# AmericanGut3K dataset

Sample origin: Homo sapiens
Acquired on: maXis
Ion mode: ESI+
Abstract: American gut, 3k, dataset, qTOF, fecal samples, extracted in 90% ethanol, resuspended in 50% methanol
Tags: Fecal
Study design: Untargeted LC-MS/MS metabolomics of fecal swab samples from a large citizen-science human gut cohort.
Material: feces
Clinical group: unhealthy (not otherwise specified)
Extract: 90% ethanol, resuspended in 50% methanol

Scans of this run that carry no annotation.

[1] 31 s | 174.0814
Peak m/z, rel_int
87.0446, 5
88.0869, 4
89.9390, 8
111.0109, 4
116.0724, 5
119.0016, 5
122.0104, 4
124.9989, 4
126.9618, 4
149.9870, 5
155.9658, 5
163.0273, 6
174.0817, 100

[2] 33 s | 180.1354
Peak m/z, rel_int
76.0661, 6
121.0653, 46
123.1428, 3
129.9818, 6
138.0555, 3
147.0644, 4
149.1093, 5
150.0583, 3
155.9715, 4
157.9765, 8
161.0935, 3
163.0836, 8
170.9133, 6
180.1386, 100

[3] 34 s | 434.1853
Peak m/z, rel_int
122.0556, 5
136.9299, 6
140.0155, 7
159.0232, 5
159.0573, 5
169.0984, 17
182.1372, 8
188.9246, 7
189.1383, 7
196.9939, 4
200.0803, 9
200.1678, 10
201.0665, 18
211.0263, 4
222.1544, 7
251.1428, 7
279.0474, 5
289.9568, 5
306.1299, 7
307.0161, 9
317.1359, 4
323.1622, 9
341.0733, 6
341.1115, 5
344.1765, 7
355.2090, 13
357.1705, 9
360.0359, 5
373.7596, 5
374.1701, 7
375.1786, 4
392.1675, 6
395.9629, 5
420.0850, 6
432.1876, 5
434.1897, 100

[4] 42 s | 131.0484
Peak m/z, rel_int
86.0964, 46
97.0044, 9
103.0540, 100
122.0125, 5
131.0460, 15

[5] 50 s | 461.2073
Peak m/z, rel_int
182.8718, 9
202.0638, 5
226.1216, 7
242.0101, 6
242.0998, 100
243.1021, 24
244.8779, 8
265.0474, 5
279.0752, 8
306.1255, 7
313.0560, 7
377.0215, 7
425.1401, 4
443.1761, 8
445.1212, 5
446.2231, 4

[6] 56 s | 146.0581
Peak m/z, rel_int
80.9450, 7
100.1102, 14
101.1154, 5
112.0167, 7
119.0665, 6
125.0265, 8
128.0524, 11
128.9519, 6
130.0878, 8
146.0591, 100

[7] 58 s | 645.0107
Peak m/z, rel_int
167.0866, 22
231.0908, 18
237.0551, 26
259.9494, 24
261.1090, 19
289.1107, 18
299.0297, 27
335.9753, 28
338.8764, 26
339.7424, 29
360.8163, 26
367.1401, 28
388.1404, 31
410.0858, 38
428.1639, 29
433.9170, 33
438.0480, 25
454.1082, 26
457.7393, 26
471.0545, 21
475.0512, 18
488.0509, 22
506.8498, 24
515.9857, 52
558.0211, 22
630.2522, 22
645.0079, 100

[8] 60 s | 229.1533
Peak m/z, rel_int
112.0534, 21
117.0713, 22
123.9451, 14
127.9639, 16
128.9461, 13
141.9970, 16
153.9529, 32
163.9363, 50
168.0710, 16
173.0759, 13
176.9819, 23
181.0136, 25
181.9504, 25
186.9629, 41
199.9940, 22
203.0014, 23
204.9662, 36
211.1068, 26
212.2160, 32
229.1570, 100

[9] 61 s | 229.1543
Peak m/z, rel_int
79.0511, 20
85.0443, 9
86.0946, 12
100.0977, 17
119.9756, 20
137.0979, 17
142.9567, 31
145.9289, 22
156.0748, 12
164.1074, 12
172.9916, 16
181.9488, 22
182.1177, 19
183.1227, 13
183.1474, 27
186.9549, 30
187.0304, 17
187.9491, 14
193.0417, 15
194.0459, 19
201.1249, 12
203.0957, 12
204.9487, 11
204.9740, 32
210.1355, 13
214.0392, 14
218.8827, 14
219.8799, 13
229.1574, 100

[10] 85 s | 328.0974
Peak m/z, rel_int
113.0153, 8
124.0703, 8
127.0122, 9
140.9936, 9
141.0096, 8
141.0778, 8
141.1004, 6
149.1352, 5
169.0063, 25
229.0798, 6
244.0273, 8
246.0333, 5
251.1065, 8
253.0480, 6
258.1244, 8
264.0830, 7
276.0898, 5
282.0912, 11
285.2866, 9
291.0606, 5
298.1717, 6
308.9747, 7
310.0718, 10
312.0739, 8
318.1264, 7
326.0816, 7
328.0984, 100

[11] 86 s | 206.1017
Peak m/z, rel_int
84.9563, 2
115.0534, 3
118.0632, 9
132.0834, 3
134.1039, 3
135.9452, 2
142.0742, 5
143.0726, 8
144.0781, 23
146.0598, 51
147.0624, 8
163.9361, 4
170.0583, 3
171.9551, 4
183.0156, 3
188.0699, 100
189.0749, 7

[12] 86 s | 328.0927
Peak m/z, rel_int
105.0387, 25
114.1101, 41
141.0083, 100
141.0747, 35
144.0123, 25
149.1302, 36
154.9336, 22
169.0038, 34
171.0024, 66
197.0722, 27
200.0244, 19
224.1331, 24
233.0260, 32
251.1459, 27
282.0831, 38
298.9266, 24
308.0163, 40
310.0824, 27
311.1363, 56
313.1930, 31
326.1801, 20

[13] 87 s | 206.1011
Peak m/z, rel_int
117.0538, 3
118.0438, 3
118.0659, 13
132.0772, 8
143.0709, 5
144.0816, 14
146.0593, 39
146.0976, 2
147.0512, 2
155.0633, 4
159.0913, 14
170.0567, 4
171.0717, 3
186.9601, 2
188.0385, 4
188.0706, 100
188.1068, 3
189.0706, 15
193.0543, 2

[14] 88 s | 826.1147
Peak m/z, rel_int
132.0767, 12
146.0577, 16
156.0772, 6
159.0911, 7
180.9726, 8
188.0692, 17
205.0930, 39
245.9295, 7
274.9203, 5
296.1061, 5
331.9520, 6
395.9417, 6
400.1535, 5
403.4209, 9
413.9635, 7
477.9863, 8
500.1508, 6
533.0105, 8
540.0078, 12
558.0162, 5
560.7003, 5
583.0122, 5
587.5234, 7
592.9164, 5
614.2404, 5
621.6030, 6
621.8883, 6
621.9230, 5
622.0249, 100
622.5221, 6
623.0106, 9
623.0423, 8
629.1694, 6
663.0120, 5
732.8384, 5
784.0709, 6

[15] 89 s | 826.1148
Peak m/z, rel_int
132.0820, 6
146.0571, 5
159.0903, 4
188.0710, 31
205.0995, 33
206.1028, 6
227.0821, 5
229.9218, 6
245.9399, 4
246.9927, 7
265.9440, 5
311.0241, 7
329.9564, 5
331.9470, 5
351.0070, 5
370.7920, 4
373.9609, 6
414.9435, 6
415.9536, 5
475.9939, 5
477.9927, 9
540.0005, 16
542.6771, 7
558.0095, 10
567.9318, 6
578.8415, 5
589.7606, 6
611.1161, 5
621.8818, 6
622.0296, 100
623.0349, 27
624.0406, 7
632.2370, 5
649.2114, 6
684.9904, 8
751.9610, 6

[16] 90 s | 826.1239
Peak m/z, rel_int
144.0783, 5
185.9513, 4
188.0730, 33
204.9761, 3
205.0943, 30
228.9118, 4
234.9763, 4
289.9469, 5
300.1109, 6
311.9586, 4
326.9903, 3
337.0828, 4
353.9627, 4
358.9781, 6
362.2384, 5
379.0063, 6
400.0408, 6
406.0665, 3
415.9406, 5
431.8317, 4
455.9792, 3
456.9957, 4
529.1227, 3
540.0013, 8
540.0309, 7
558.0151, 12
579.2256, 4
584.1097, 4
622.0308, 100
622.5275, 4
623.0300, 24
636.9822, 4
693.0642, 6
737.0406, 4
784.1049, 5

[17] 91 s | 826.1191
Peak m/z, rel_int
132.0761, 5
144.0817, 5
170.7896, 7
188.0711, 26
190.0781, 6
205.1014, 14
206.0162, 3
206.0978, 5
208.0580, 10
234.0273, 6
249.0494, 4
325.9073, 4
330.9034, 4
331.9471, 4
351.9642, 4
373.9572, 12
393.9719, 6
413.1602, 7
425.9362, 4
428.9334, 4
477.9946, 6
494.0012, 4
540.0124, 4
558.0308, 10
568.9064, 6
585.1708, 5
597.9939, 4
602.0419, 5
621.9282, 4
622.0264, 100
622.9746, 4
623.0408, 38
625.3901, 3
643.9919, 6
713.7578, 5
776.0369, 4

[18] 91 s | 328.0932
Peak m/z, rel_int
80.9482, 8
81.0701, 8
97.0877, 10
116.0675, 7
118.1101, 9
124.0774, 7
141.0125, 14
142.0854, 33
143.0047, 7
159.0241, 8
160.0931, 19
169.0045, 27
171.0072, 9
178.0879, 11
198.9463, 8
224.8831, 11
237.0760, 13
250.9745, 8
257.2493, 7
261.0522, 6
282.0894, 8
283.0279, 7
284.0871, 10
285.2718, 7
292.0768, 8
293.0505, 12
299.1617, 10
304.1045, 6
308.1497, 8
310.0891, 15
310.8509, 11
313.1192, 7
326.0977, 11
328.0932, 100

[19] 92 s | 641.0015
Peak m/z, rel_int
243.0746, 34
257.1308, 33
259.1030, 30
266.9850, 30
296.9326, 44
324.1509, 44
328.0909, 39
359.1113, 30
401.4617, 44
406.7942, 62
406.9169, 27
408.7260, 28
409.2927, 27
410.1934, 30
421.8527, 39
438.1523, 28
447.0976, 25
472.7946, 27
486.9943, 34
495.0810, 33
508.0881, 27
508.8459, 50
528.0504, 28
602.0121, 31
605.8688, 28
635.4225, 27
640.9979, 100

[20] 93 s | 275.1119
Peak m/z, rel_int
118.0829, 12
129.1035, 7
140.1021, 6
156.0623, 4
156.1006, 5
158.1006, 5
172.9807, 4
173.0820, 7
182.9486, 5
190.9969, 8
198.9390, 8
201.1023, 7
212.0178, 9
214.0880, 5
216.9686, 6
232.0859, 4
233.1365, 7
234.9485, 8
243.1477, 5
248.0576, 7
256.9056, 5
257.9228, 4
258.1783, 8
259.1183, 5
264.8738, 4
273.1884, 5
275.1089, 100

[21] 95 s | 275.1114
Peak m/z, rel_int
118.0854, 3
121.0270, 3
128.9874, 3
130.1061, 4
147.9825, 4
157.0950, 7
198.0800, 5
202.9623, 5
215.0873, 3
221.8852, 4
229.9779, 5
256.8993, 5
258.1230, 3
258.9329, 4
259.1176, 4
266.9080, 3
268.8950, 5
269.9007, 3
275.1105, 100

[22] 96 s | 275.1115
Peak m/z, rel_int
157.0978, 13
180.9195, 5
185.9254, 4
212.9540, 8
214.0002, 6
214.0850, 4
225.0567, 5
228.0074, 4
229.9920, 4
235.9102, 3
245.0837, 4
256.1724, 6
259.1182, 6
273.1343, 3
275.1096, 100

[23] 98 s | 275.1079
Peak m/z, rel_int
129.1032, 7
154.9390, 4
157.0979, 6
211.9859, 5
240.9823, 7
257.9951, 3
258.0823, 3
258.1269, 4
259.1122, 9
270.0952, 5
273.1874, 6
275.1105, 100

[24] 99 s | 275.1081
Peak m/z, rel_int
119.0889, 3
125.0558, 4
129.1024, 14
157.0905, 3
165.1094, 3
198.1113, 2
199.9564, 4
203.0284, 3
212.9922, 2
216.9401, 3
231.0800, 2
232.0950, 4
234.8933, 2
252.9853, 3
256.1673, 3
258.1270, 4
259.1106, 2
269.0535, 5
275.1105, 100

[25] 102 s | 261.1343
Peak m/z, rel_int
84.0433, 1
86.0945, 4
97.1065, 1
111.0123, 1
120.0845, 1
127.0085, 1
128.9108, 1
132.1010, 14
133.1004, 1
142.0505, 2
149.0946, 1
164.0687, 1
189.0920, 1
198.1151, 2
200.9741, 1
203.1094, 1
215.1366, 1
216.1613, 1
218.9949, 1
222.8821, 1
238.0311, 1
238.1029, 1
238.9267, 1
243.1361, 1
243.1906, 1
244.1202, 3
244.8054, 1
245.0948, 1
245.1317, 1
246.1592, 1
261.1309, 100

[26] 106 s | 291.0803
Peak m/z, rel_int
101.0557, 8
133.0172, 5
136.0580, 9
155.9687, 9
160.0729, 7
163.0324, 6
168.1067, 6
174.9034, 5
188.0775, 6
189.1219, 5
221.0730, 15
231.0789, 16
238.0383, 9
239.0797, 8
247.1075, 7
250.1277, 10
251.0806, 10
289.0871, 100
289.1442, 7
289.1747, 44

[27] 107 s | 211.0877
Peak m/z, rel_int
95.0487, 2
116.9631, 2
119.9187, 1
135.0753, 3
137.0995, 2
147.9381, 2
152.0679, 2
168.0678, 10
178.0532, 1
180.9113, 1
181.0770, 1
182.0838, 3
183.0909, 13
188.9979, 2
189.0901, 2
193.0885, 2
195.1195, 2
196.0599, 6
205.0163, 2
211.0879, 100

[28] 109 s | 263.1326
Peak m/z, rel_int
86.0963, 4
181.0614, 3
220.0027, 2
230.1886, 2
261.1304, 100
263.1340, 31

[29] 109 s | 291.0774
Peak m/z, rel_int
147.1214, 8
148.9569, 4
151.0324, 10
165.0521, 5
172.0534, 5
177.0348, 9
178.0403, 6
187.0898, 6
199.0785, 6
221.9639, 6
225.9201, 7
227.2014, 7
228.8414, 5
229.0435, 7
231.0836, 11
233.0683, 6
241.9154, 5
243.1000, 5
246.9903, 7
265.0960, 13
267.0012, 9
271.1111, 7
289.0882, 100
291.0815, 75

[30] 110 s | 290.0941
Peak m/z, rel_int
107.0712, 17
131.0593, 18
140.0583, 11
143.1143, 14
159.0741, 13
181.0349, 18
187.0825, 19
206.9820, 11
219.0293, 13
222.0072, 10
229.0983, 25
231.0840, 55
245.0537, 16
245.9789, 11
249.0390, 34
251.0778, 17
255.1058, 12
257.0324, 14
268.8929, 13
272.0900, 17
272.1784, 11
273.0903, 11
275.0982, 11
288.1992, 10
290.0914, 100
